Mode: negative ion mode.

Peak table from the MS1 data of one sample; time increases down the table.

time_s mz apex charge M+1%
893 451.340 4.6e1 - -
893 467.323 3.4e1 - -
893 794.399 1.8e1 - -
893 767.428 1.1e1 - -
894 176.825 2.5e1 - -
894 663.528 1.3e1 - -
894 113.930 8.1e0 - -
895 114.934 1.4e1 - -
895 112.984 2.7e1 - -
896 180.865 2.6e1 - -
896 527.444 2.0e1 - -
896 208.826 1.6e1 - -
896 725.551 1.5e1 - -
896 600.489 7.7e0 - -
897 708.525 2.3e1 - -
897 699.320 1.1e1 - -
897 740.562 9.1e0 - -
897 325.182 4.4e1 - -
897 486.292 2.1e1 - -
897 277.152 1.2e1 - -
898 162.838 3.7e1 - -
898 714.484 2.1e1 - -
898 159.867 1.5e1 - -
898 451.336 4.4e1 - -
899 655.498 4.8e1 - -
899 681.534 2.7e1 - -
899 293.176 6.5e1 - -
899 811.363 2.4e1 - -
899 125.876 1.3e1 - -
900 599.440 3.4e1 - -
900 481.339 3.2e1 - -
900 114.940 1.9e1 - -
900 642.432 1.7e1 - -
900 140.868 1.2e1 - -
900 541.452 8.8e0 - -
900 125.927 1.9e1 - -
900 710.552 1.6e1 - -
901 687.506 1.5e1 - -
902 685.526 4.9e1 - -
902 162.843 4.1e1 - -
902 613.438 1.4e1 - -
902 263.167 6.2e1 - -
902 153.870 1.8e1 - -
903 160.840 4.3e1 - -
903 719.536 1.7e1 - -
903 541.137 1.7e1 - -
904 451.347 5.0e1 - -
904 707.539 4.3e1 - -
904 486.278 2.2e1 - -
904 563.471 1.9e1 - -
904 199.805 1.9e1 - -
904 789.561 1.7e1 - -
904 824.398 1.5e1 - -
904 778.454 1.3e1 - -
904 711.507 6.7e1 1 55
904 810.389 2.7e1 - -
904 668.520 2.5e1 - -
904 775.412 1.2e1 - -
905 471.316 1.5e1 - -
905 161.872 1.8e1 - -
906 125.927 2.7e1 - -
906 496.102 1.9e1 - -
906 159.874 1.4e1 - -
906 787.334 1.1e1 - -
906 325.182 4.1e1 - -
906 208.825 2.3e1 - -
906 495.113 1.5e1 - -
907 352.281 3.8e1 - -
907 843.588 3.3e1 - -
907 113.927 1.9e1 - -
907 681.512 4.3e1 - -
907 349.244 2.2e1 - -
908 492.111 4.3e1 - -
908 176.829 2.2e1 - -
908 682.539 2.2e1 - -
908 339.193 1.9e1 - -
908 153.868 1.6e1 - -
908 219.841 1.6e1 - -
908 407.269 6.8e1 - -
908 822.398 2.0e1 - -
908 178.860 2.0e1 - -
908 654.507 1.2e1 - -
909 655.504 6.7e1 - -
909 561.440 2.7e1 - -
909 563.472 2.7e1 - -
909 839.373 2.6e1 - -
909 180.862 2.0e1 - -
909 199.803 1.9e1 - -
909 264.167 1.7e1 - -
909 114.932 1.4e1 - -
910 519.474 1.3e1 - -
910 136.878 5.5e1 - -
910 641.414 4.4e1 - -
910 138.871 3.0e1 - -
911 485.282 5.9e1 - -
911 481.329 5.5e1 - -
911 667.511 5.4e1 - -
911 160.845 3.4e1 - -
911 457.320 2.0e1 - -
911 127.873 1.6e1 - -
911 299.255 1.0e1 - -
911 829.612 1.8e1 - -
911 214.823 1.1e1 - -
912 642.431 3.8e1 - -
912 162.838 3.6e1 - -
912 114.936 2.1e1 - -
912 494.109 5.0e1 - -
912 439.265 3.5e1 - -
912 529.422 2.6e1 - -
912 693.525 2.1e1 - -
912 132.869 1.6e1 - -
913 707.534 5.4e1 - -
913 325.187 4.6e1 - -
913 200.854 2.4e1 - -
913 113.926 1.5e1 - -
913 163.855 1.0e1 - -
913 174.830 6.8e1 - -
914 686.503 2.6e1 - -
914 486.286 2.2e1 - -
914 452.353 2.1e1 - -
914 249.154 1.2e1 - -
914 496.108 2.7e1 - -
914 138.870 2.6e1 - -
914 831.607 2.0e1 - -
914 844.380 2.0e1 - -
915 467.314 4.1e1 - -
915 709.529 3.3e1 - -
915 263.164 6.9e1 - -
915 700.505 4.1e1 - -
915 493.135 1.8e1 - -
916 794.384 3.1e1 - -
916 439.247 2.3e1 - -
916 497.337 1.7e1 - -
916 810.383 4.4e1 - -
916 195.813 3.0e1 - -
916 153.871 1.5e1 - -
917 162.839 5.2e1 - -
917 543.457 2.4e1 - -
917 176.835 2.2e1 - -
917 264.167 1.6e1 - -
917 277.133 1.4e1 - -
918 505.452 2.4e1 - -
918 639.481 2.1e1 - -
918 409.265 1.6e1 - -
918 569.408 3.5e1 - -
918 496.114 3.1e1 - -
918 486.293 1.6e1 - -
919 574.434 4.2e1 1 59
919 725.512 2.9e1 - -
919 795.398 2.5e1 - -
919 926.252 1.8e1 - -
919 481.331 5.4e1 - -
919 708.542 4.1e1 - -
919 208.827 2.5e1 - -
919 796.359 2.4e1 - -
919 164.836 2.4e1 - -
920 529.432 4.6e1 - -
920 709.542 4.3e1 - -
920 628.453 3.5e1 - -
920 847.607 2.5e1 - -
920 294.186 2.1e1 - -
920 451.330 6.2e1 - -
920 485.281 5.2e1 - -
920 789.536 4.4e1 - -
920 425.273 3.9e1 - -
921 727.499 5.3e1 - -
921 682.524 2.2e1 - -
922 200.854 2.3e1 - -
922 696.556 1.5e1 - -
922 132.869 1.4e1 - -
922 707.539 5.2e1 - -
922 789.549 3.5e1 - -
922 221.835 1.4e1 - -
923 712.540 5.9e1 - -
923 668.517 5.7e1 - -
923 457.318 5.0e1 - -
923 325.186 4.8e1 - -
923 495.106 3.5e1 - -
923 844.378 2.2e1 - -
923 293.178 6.9e1 - -
923 725.519 4.6e1 - -
923 772.406 3.2e1 - -
923 452.333 2.2e1 - -
924 367.229 4.2e1 - -
924 797.363 2.8e1 - -
924 829.622 2.4e1 - -
924 339.213 1.8e1 - -
924 702.524 1.8e1 - -
924 395.261 5.7e1 - -
924 569.404 4.4e1 - -
925 485.292 5.0e1 - -
925 561.453 4.6e1 - -
925 656.510 4.5e1 - -
925 629.443 4.4e1 - -
925 153.872 1.8e1 - -
925 216.854 1.7e1 - -
925 723.502 1.7e1 - -
925 830.598 1.5e1 - -
926 808.383 6.6e1 - -
926 467.315 5.0e1 - -
926 686.525 3.4e1 - -
926 847.606 2.7e1 - -
926 396.265 2.2e1 - -
926 505.200 2.0e1 - -
926 824.375 3.1e1 - -
926 101.931 3.0e1 - -
926 144.925 1.9e1 - -
927 681.521 5.3e1 - -
927 339.207 2.6e1 - -
927 545.474 2.1e1 - -
927 497.349 1.8e1 - -
927 118.928 1.8e1 - -
927 713.505 6.8e1 - -
927 810.385 4.9e1 - -
927 496.102 4.7e1 - -
927 700.516 4.6e1 - -
927 873.597 2.2e1 - -
927 557.493 1.5e1 - -
928 123.904 1.8e1 - -
928 423.323 1.8e1 - -
928 842.404 1.4e1 - -
928 491.450 1.4e1 - -
929 643.448 2.8e1 - -
929 783.402 2.7e1 - -
929 829.594 2.4e1 - -
929 773.587 2.2e1 - -
929 409.251 1.3e1 - -
929 600.443 3.0e1 - -
930 451.332 6.9e1 - -
930 117.927 5.7e1 - -
930 708.538 4.1e1 - -
930 164.837 2.5e1 - -
930 118.902 1.3e1 - -
930 174.830 5.9e1 - -
930 752.311 4.9e1 - -
930 483.347 4.6e1 - -
930 811.387 3.4e1 - -
930 839.414 2.3e1 - -
930 784.401 1.9e1 - -
931 808.383 6.5e1 - -
931 407.264 5.0e1 - -
931 219.843 3.4e1 - -
931 517.453 2.9e1 - -
931 114.934 2.9e1 - -
931 625.484 2.6e1 - -
931 481.335 6.2e1 - -
931 773.418 2.8e1 - -
931 706.324 2.1e1 - -
931 847.359 1.8e1 - -
932 153.873 2.4e1 - -
932 809.393 4.6e1 - -
932 682.517 3.1e1 - -
932 797.394 3.1e1 - -
932 831.597 2.6e1 - -
932 486.279 2.3e1 - -
933 208.830 2.3e1 - -
933 497.107 1.6e1 - -
933 844.587 5.8e1 - -
933 101.932 2.6e1 - -
933 729.430 1.4e1 - -
934 754.310 3.9e1 - -
934 693.509 3.2e1 - -
934 715.487 2.8e1 - -
934 321.214 2.8e1 - -
934 505.185 1.6e1 - -
934 574.445 5.8e1 - -
934 695.522 2.9e1 - -
934 805.598 1.9e1 - -
935 308.753 1.4e1 - -
935 155.871 1.3e1 - -
935 200.855 3.5e1 - -
935 787.538 2.8e1 - -
935 234.822 2.2e1 - -
936 846.391 2.1e1 - -
936 127.875 1.8e1 - -
936 481.328 5.7e1 - -
936 790.544 3.0e1 - -
936 395.256 2.9e1 - -
936 782.391 2.7e1 - -
936 777.568 1.7e1 - -
937 199.805 4.8e1 - -
937 219.848 3.2e1 - -
937 812.344 2.1e1 - -
938 709.545 6.3e1 - -
938 495.331 4.9e1 - -
938 556.441 2.5e1 - -
938 708.340 1.9e1 - -
938 527.445 4.4e1 - -
938 795.397 4.0e1 - -
938 200.858 3.5e1 - -
938 466.336 2.9e1 - -
938 824.402 2.4e1 - -
939 693.532 2.7e1 - -
939 456.123 1.7e1 - -
939 506.148 1.7e1 - -
939 155.865 1.6e1 - -
939 859.594 2.3e1 - -
939 486.283 2.0e1 - -
939 123.904 1.6e1 - -
940 817.592 4.2e1 - -
940 425.269 3.7e1 - -
940 125.929 2.1e1 - -
940 135.895 1.9e1 - -
940 686.505 5.1e1 - -
940 771.399 1.6e1 - -
940 136.865 1.5e1 - -
941 836.417 3.5e1 - -
941 144.920 2.1e1 - -
941 834.347 1.7e1 - -
941 681.518 6.0e1 - -
941 693.522 3.4e1 - -
941 441.269 1.5e1 - -
942 825.383 2.7e1 - -
942 759.406 2.5e1 - -
942 263.166 6.8e1 1 22
942 628.452 5.2e1 - -
942 575.429 3.6e1 - -
942 325.176 3.1e1 - -
943 687.487 2.3e1 - -
943 483.344 2.0e1 - -
943 735.484 1.6e1 - -
943 496.102 5.6e1 - -
943 349.242 3.3e1 - -
943 241.796 2.9e1 - -
943 845.381 1.9e1 - -
944 174.827 4.1e1 - -
944 199.850 3.7e1 - -
944 836.440 3.6e1 - -
944 783.404 3.2e1 - -
944 611.470 2.2e1 - -
944 708.527 5.0e1 - -
944 829.602 3.7e1 - -
944 756.395 2.7e1 - -
944 639.516 2.4e1 - -
944 339.197 2.4e1 - -
944 873.402 1.5e1 - -
945 125.926 3.3e1 - -
945 482.330 2.7e1 - -
945 505.184 1.8e1 - -
945 755.505 1.4e1 - -
945 812.397 3.5e1 - -
945 643.430 2.5e1 - -
945 921.472 1.5e1 - -
946 972.472 3.9e1 - -
946 727.513 3.7e1 - -
946 710.543 3.1e1 - -
946 381.266 2.8e1 - -
946 740.483 2.0e1 - -
946 208.826 1.6e1 - -
946 437.334 4.9e1 - -
946 174.831 3.5e1 - -
946 786.396 2.1e1 - -
946 833.390 1.9e1 - -
947 113.926 2.8e1 - -
947 686.510 6.3e1 - -
947 599.448 3.6e1 - -
947 710.301 2.1e1 - -
948 495.327 4.8e1 - -
948 695.530 3.5e1 - -
948 713.180 3.2e1 - -
948 533.469 2.6e1 - -
948 475.402 1.5e1 - -
948 135.896 2.4e1 - -
949 795.375 4.5e1 - -
949 125.930 2.5e1 - -
949 681.519 6.6e1 - -
949 794.400 5.9e1 - -
949 848.621 4.5e1 - -
949 575.447 3.7e1 - -
949 556.444 2.8e1 - -
949 456.130 1.1e1 - -
950 172.832 6.3e1 - -
950 671.520 5.8e1 - -
950 836.428 5.6e1 1 66
950 844.602 5.2e1 - -
950 796.383 4.9e1 - -
950 838.408 4.9e1 - -
950 702.511 4.4e1 - -
950 200.857 4.1e1 - -
950 374.128 3.2e1 - -
950 531.464 2.8e1 - -
950 599.359 1.4e1 - -
950 117.926 5.5e1 - -
950 790.556 4.2e1 - -
950 812.385 4.1e1 - -
950 543.457 3.9e1 - -
950 710.559 3.7e1 - -
950 519.468 2.5e1 - -
950 533.485 2.4e1 - -
951 725.514 6.0e1 - -
951 355.158 5.9e1 - -
951 608.196 2.9e1 - -
951 446.163 2.5e1 - -
951 742.500 2.5e1 - -
951 241.796 1.8e1 - -
951 527.442 5.6e1 1 52
951 970.484 4.5e1 - -
951 840.392 3.0e1 - -
951 695.512 3.0e1 - -
951 255.233 2.3e1 - -
